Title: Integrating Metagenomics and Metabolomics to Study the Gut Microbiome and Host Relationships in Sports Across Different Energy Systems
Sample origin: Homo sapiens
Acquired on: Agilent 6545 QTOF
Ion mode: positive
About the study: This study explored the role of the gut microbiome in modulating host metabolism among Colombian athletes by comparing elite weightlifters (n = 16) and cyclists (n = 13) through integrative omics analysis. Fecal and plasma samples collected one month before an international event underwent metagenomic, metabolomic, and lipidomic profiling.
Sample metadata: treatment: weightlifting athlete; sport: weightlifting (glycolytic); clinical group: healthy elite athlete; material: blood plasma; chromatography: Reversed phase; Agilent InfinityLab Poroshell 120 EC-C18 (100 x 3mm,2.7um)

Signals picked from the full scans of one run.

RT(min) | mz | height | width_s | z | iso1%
19.06 | 480.716 | 2.4e3 | 41 | - | -
19.06 | 319.793 | 1.4e3 | 29 | - | -
19.06 | 135.946 | 1.4e3 | 4 | - | -
19.08 | 71.948 | 4.5e3 | 79 | - | -
19.08 | 103.939 | 2.2e3 | 52 | - | -
19.08 | 87.944 | 2.0e3 | 38 | - | -
19.08 | 334.787 | 1.3e3 | 20 | - | -
19.09 | 88.959 | 1.8e3 | 8 | - | -
19.09 | 84.946 | 1.4e3 | 41 | - | -
19.11 | 118.942 | 5.0e3 | 62 | - | -
19.11 | 316.796 | 2.2e3 | 23 | - | -
19.13 | 130.966 | 4.4e3 | 67 | - | -
19.13 | 71.963 | 1.5e3 | 7 | - | -
19.13 | 113.975 | 1.3e3 | 27 | - | -
19.13 | 124.956 | 1.3e3 | 17 | - | -
19.18 | 73.954 | 3.7e3 | 32 | - | -
19.18 | 107.950 | 2.6e3 | 22 | - | -
19.18 | 334.836 | 2.2e3 | 66 | - | -
19.18 | 74.937 | 1.7e3 | 40 | - | -
19.18 | 167.917 | 1.2e3 | 14 | - | -
19.19 | 100.932 | 2.9e3 | 64 | - | -
19.19 | 296.807 | 1.4e3 | 33 | - | -
19.23 | 69.934 | 3.4e3 | 26 | - | -
19.23 | 75.974 | 1.5e3 | 13 | - | -
19.24 | 91.948 | 2.0e3 | 10 | - | -
19.26 | 99.967 | 6.8e3 | 11 | - | -
19.26 | 89.950 | 2.4e3 | 72 | - | -
19.29 | 312.802 | 1.9e3 | 64 | - | -
19.33 | 88.942 | 3.2e3 | 37 | - | -
19.36 | 74.945 | 1.7e3 | 28 | - | -
19.36 | 284.807 | 1.6e3 | 21 | - | -
19.36 | 442.841 | 1.2e3 | 8 | - | -
19.38 | 100.948 | 5.9e3 | 23 | - | -
19.38 | 73.954 | 4.2e3 | 45 | - | -
19.38 | 251.810 | 2.0e3 | 31 | - | -
19.38 | 160.862 | 1.9e3 | 18 | - | -
19.38 | 324.801 | 1.8e3 | 27 | - | -
19.38 | 106.953 | 1.5e3 | 29 | - | -
19.39 | 507.723 | 1.4e3 | 24 | - | -
19.39 | 122.054 | 1.3e3 | 10 | - | -
